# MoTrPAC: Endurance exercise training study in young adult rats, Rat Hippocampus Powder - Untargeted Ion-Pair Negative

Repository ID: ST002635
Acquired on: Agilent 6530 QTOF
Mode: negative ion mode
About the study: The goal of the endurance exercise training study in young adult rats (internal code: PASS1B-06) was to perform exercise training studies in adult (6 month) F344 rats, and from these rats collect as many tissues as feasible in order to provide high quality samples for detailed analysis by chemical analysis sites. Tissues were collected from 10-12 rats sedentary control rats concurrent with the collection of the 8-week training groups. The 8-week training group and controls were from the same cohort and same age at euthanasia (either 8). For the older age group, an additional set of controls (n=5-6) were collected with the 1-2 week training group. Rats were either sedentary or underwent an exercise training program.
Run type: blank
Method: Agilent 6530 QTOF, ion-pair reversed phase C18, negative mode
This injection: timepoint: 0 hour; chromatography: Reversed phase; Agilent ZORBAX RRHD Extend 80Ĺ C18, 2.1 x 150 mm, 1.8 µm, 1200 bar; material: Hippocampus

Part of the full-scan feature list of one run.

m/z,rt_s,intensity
586.325,852,7.3e2
1101.012,853,2.0e3
1117.009,853,2.0e3
1055.010,853,1.8e3
1143.011,853,1.8e3
1044.018,853,1.7e3
1076.039,853,1.5e3
63.991,853,1.3e3
991.001,853,1.3e3
968.994,853,1.1e3
1183.055,854,2.0e3
472.260,854,1.9e3
1124.054,854,1.9e3
1181.054,854,1.9e3
1135.052,854,1.9e3
1055.044,854,1.8e3
1046.051,854,1.8e3
1035.045,854,1.8e3
1116.058,854,1.7e3
1107.050,854,1.6e3
1118.054,854,1.6e3
1156.061,854,1.6e3
1053.045,854,1.5e3
1079.034,854,1.5e3
1093.045,854,1.5e3
1146.061,854,1.5e3
1168.059,854,1.4e3
1022.046,854,1.4e3
972.047,854,1.2e3
1023.029,854,1.2e3
979.032,854,1.2e3
997.040,854,1.2e3
959.035,854,1.1e3
573.312,854,1.0e3
958.035,854,9.3e2
914.027,854,9.0e2
834.040,854,7.4e2
856.048,854,7.3e2
872.026,854,7.0e2
1195.022,855,1.8e3
1004.044,855,1.7e3
1031.035,855,1.7e3
1094.040,855,1.7e3
1045.003,855,1.5e3
1074.034,855,1.5e3
1016.043,855,1.4e3
969.038,855,9.5e2
936.017,855,8.9e2
877.988,855,8.1e2
868.036,856,2.0e3
1120.026,856,2.0e3
1059.006,856,1.9e3
1115.014,856,1.9e3
1091.005,856,1.8e3
1062.019,856,1.8e3
1075.019,856,1.7e3
1073.012,856,1.7e3
1184.024,856,1.6e3
415.341,856,1.6e3
1021.001,856,1.5e3
1057.004,856,1.5e3
1085.008,856,1.5e3
976.996,856,1.5e3
976.015,856,1.4e3
918.994,856,1.3e3
920.011,856,1.2e3
924.022,856,1.1e3
469.271,856,8.5e2
1033.039,857,1.6e3
995.019,857,1.5e3
946.021,857,1.3e3
965.019,857,1.2e3
902.013,857,9.5e2
491.312,857,8.6e2
876.011,857,7.4e2
918.047,857,7.1e2
1132.032,858,2.0e3
1087.018,858,2.0e3
1079.014,858,1.9e3
1109.010,858,1.8e3
1130.020,858,1.8e3
1138.031,858,1.7e3
1034.012,858,1.7e3
1052.034,858,1.6e3
933.005,858,1.3e3
958.007,858,1.2e3
929.009,858,1.0e3
593.003,858,7.1e2
1114.024,859,1.9e3
1112.038,859,1.9e3
1042.020,859,1.9e3
387.016,859,1.8e3
1159.029,859,1.8e3
1076.024,859,1.7e3
1063.009,859,1.7e3
1071.015,859,1.7e3
1010.999,859,1.6e3
1065.014,859,1.6e3
974.021,859,1.5e3
955.006,859,1.5e3
984.996,859,1.4e3
352.235,859,1.3e3
912.998,859,1.2e3
961.007,859,1.2e3
888.005,859,8.7e2
635.994,859,8.7e2
559.942,859,8.0e2
1099.011,860,1.7e3
1146.027,860,1.6e3
963.001,860,1.2e3
916.014,860,1.1e3
917.996,860,9.7e2
1196.025,861,2.0e3
1004.003,861,1.9e3
1179.017,861,1.9e3
1036.014,861,1.9e3
1172.033,861,1.9e3
1131.016,861,1.9e3
1168.020,861,1.9e3
1056.025,861,1.8e3
1105.023,861,1.8e3
1041.007,861,1.8e3
1177.012,861,1.7e3
1181.012,861,1.7e3
1020.015,861,1.6e3
972.004,861,1.6e3
996.997,861,1.6e3
1069.020,861,1.6e3
998.015,861,1.6e3
1080.994,861,1.4e3
481.286,861,1.3e3
1095.002,861,1.3e3
1029.019,861,1.3e3
967.003,861,1.2e3
942.999,861,1.2e3
950.999,861,1.1e3
825.995,861,1.0e3
882.993,861,9.6e2
884.002,861,9.4e2
921.004,861,9.2e2
465.292,861,9.0e2
874.986,861,7.7e2
1174.018,862,2.0e3
1014.006,862,2.0e3
1108.013,862,1.9e3
1129.008,862,1.9e3
1150.017,862,1.9e3
1135.005,862,1.9e3
1192.024,862,1.8e3
1110.010,862,1.8e3
1102.012,862,1.7e3
1030.010,862,1.7e3
1178.997,862,1.6e3
1002.001,862,1.6e3
1074.998,862,1.4e3
940.010,862,1.3e3
944.004,862,1.3e3
920.992,862,1.2e3
1051.004,862,1.1e3
491.299,862,1.1e3
906.020,862,8.4e2
1176.028,863,2.0e3
1070.018,863,1.9e3
1026.013,863,1.8e3
1002.016,863,1.7e3
494.317,863,1.7e3
1128.032,863,1.7e3
530.339,863,1.4e3
954.019,863,1.4e3
1051.019,863,1.4e3
987.011,863,1.3e3
948.011,863,1.2e3
907.001,863,1.1e3
928.012,863,1.1e3
774.993,863,1.0e3
898.006,863,1.0e3
497.294,863,9.6e2
513.291,863,8.9e2
491.333,863,7.8e2
1090.018,864,2.0e3
1028.010,864,1.9e3
976.003,864,1.9e3
1104.998,864,1.9e3
1144.028,864,1.8e3
1080.024,864,1.8e3
1170.029,864,1.8e3
1184.009,864,1.8e3
1165.018,864,1.8e3
1048.021,864,1.7e3
1016.011,864,1.7e3
1018.014,864,1.7e3
1076.999,864,1.6e3
988.005,864,1.5e3
859.977,864,1.3e3
892.983,864,1.3e3
513.976,864,1.3e3
995.001,864,1.3e3
935.996,864,1.1e3
948.996,864,9.8e2
469.277,864,9.7e2
888.995,864,9.7e2
593.343,864,9.3e2
902.997,864,8.8e2
1084.020,865,1.9e3
494.283,865,1.8e3
1048.997,865,1.8e3
1175.000,865,1.6e3
1062.986,865,1.6e3
978.985,865,1.5e3
309.144,865,1.4e3
1047.015,865,1.4e3
498.281,865,1.3e3
950.004,865,1.3e3
944.982,865,1.2e3
931.996,865,1.2e3
556.960,865,1.2e3
551.306,865,1.1e3
1188.159,865,1.0e3
973.008,865,9.2e2
904.999,865,8.0e2
1112.012,866,1.9e3
1180.021,866,1.9e3
1148.027,866,1.9e3
1100.013,866,1.8e3
1132.016,866,1.7e3
1154.016,866,1.7e3
1012.003,866,1.7e3
981.997,866,1.6e3
1121.021,866,1.6e3
1058.010,866,1.5e3
485.265,866,1.5e3
990.018,866,1.5e3
968.015,866,1.5e3
1036.994,866,1.4e3
986.001,866,1.4e3
1042.147,866,1.4e3
461.146,866,1.4e3
474.962,866,1.4e3
964.013,866,1.4e3
1005.001,866,1.3e3
1107.017,866,1.3e3
988.988,866,1.3e3
974.003,866,1.3e3
1024.999,866,1.3e3
896.001,866,1.2e3
305.014,866,1.1e3
1127.119,866,1.1e3
407.255,866,1.0e3
926.988,866,9.6e2
482.285,866,9.1e2
618.276,866,8.1e2
886.008,866,7.9e2
928.988,866,7.8e2
1182.020,867,2.0e3
787.228,867,1.9e3
1078.997,867,1.8e3
1086.015,867,1.8e3
872.202,867,1.8e3
1186.012,867,1.8e3
1088.025,867,1.8e3
1160.995,867,1.8e3
1076.004,867,1.7e3
1102.992,867,1.5e3
958.013,867,1.4e3
1043.004,867,1.4e3
962.003,867,1.4e3
1014.997,867,1.4e3
1017.006,867,1.4e3
934.001,867,1.4e3
954.003,867,1.3e3
952.007,867,1.2e3
1006.995,867,1.2e3
1001.005,867,1.1e3
617.278,867,1.1e3
495.308,867,1.0e3
906.002,867,9.7e2
328.187,867,8.0e2
890.006,867,7.9e2
365.223,868,2.0e3
1134.026,868,2.0e3
648.319,868,1.8e3
1133.001,868,1.7e3
1046.023,868,1.7e3
563.343,868,1.6e3
1009.019,868,1.6e3
1032.020,868,1.5e3
1075.011,868,1.5e3
957.178,868,1.4e3
402.287,868,1.4e3
399.312,868,1.0e3
918.006,868,8.4e2
1052.018,869,2.0e3
1158.017,869,1.9e3
1072.013,869,1.9e3
1156.024,869,1.9e3
1122.018,869,1.8e3
1186.029,869,1.8e3
512.295,869,1.5e3
1114.032,869,1.4e3
930.001,869,1.2e3
893.993,869,1.2e3
481.291,869,1.2e3
919.996,869,1.0e3
937.012,869,9.1e2
904.015,869,8.8e2
131.942,869,7.5e2
225.988,869,7.4e2
1166.014,870,1.9e3
1084.003,870,1.8e3
1096.013,870,1.6e3
390.300,870,1.5e3
946.007,870,1.2e3
399.308,870,1.1e3
963.998,870,1.1e3
909.989,870,8.6e2
1116.020,871,2.0e3
472.327,871,1.6e3
1004.014,871,1.6e3
902.002,871,1.4e3
993.002,871,1.2e3
899.988,871,8.3e2
841.999,871,7.0e2
1138.019,872,1.9e3
1104.012,872,1.9e3
1044.002,872,1.9e3
989.999,872,1.6e3
937.999,872,1.5e3
966.000,872,1.5e3
1160.006,872,1.4e3
1088.992,872,1.3e3
475.312,872,1.2e3
972.994,872,8.5e2
1020.004,873,1.9e3
143.987,873,1.8e3
1146.994,873,1.6e3
995.996,873,1.5e3
1032.001,873,1.5e3
1025.997,873,1.4e3
1006.015,873,1.2e3
1061.008,873,1.2e3
377.181,873,1.1e3
924.002,873,1.0e3
922.006,873,9.7e2
283.255,873,9.5e2
469.016,874,2.0e3
1114.006,874,1.8e3
1056.005,874,1.6e3
586.310,874,1.6e3
1150.004,874,1.5e3
1050.003,874,1.4e3
970.005,874,1.4e3
551.015,874,1.4e3
1152.997,874,1.2e3
1155.003,874,1.2e3
595.978,874,1.0e3
727.574,874,9.9e2
323.159,874,9.9e2
1188.016,875,2.0e3
1154.017,875,1.7e3
991.983,875,1.6e3
141.012,875,1.6e3
1118.006,875,1.6e3
1170.011,875,1.5e3
1140.008,875,1.3e3
1081.000,875,1.3e3
1124.170,875,1.1e3
1033.022,875,8.0e2
914.003,875,6.9e2
389.991,876,1.8e3
1117.018,876,1.7e3
1190.031,876,1.6e3
542.303,876,1.5e3
495.318,876,1.4e3
491.307,876,1.3e3
932.008,876,1.1e3
727.621,876,8.0e2
100.933,877,1.1e3
908.002,877,1.0e3
940.009,877,9.9e2
958.013,877,8.5e2
556.277,878,1.7e3
1107.027,878,1.2e3
1157.036,878,1.1e3
1143.038,878,1.1e3
985.009,878,1.0e3
1071.038,878,1.0e3
902.025,878,9.0e2
1087.033,878,7.2e2
563.127,879,1.7e3
1030.019,879,1.5e3
323.169,879,1.5e3
1170.042,879,1.5e3
1175.038,879,1.3e3
1196.045,879,1.3e3
1066.033,879,1.3e3
573.352,879,1.3e3
298.156,879,1.2e3
952.015,879,1.2e3
979.481,879,1.0e3
603.335,879,1.0e3
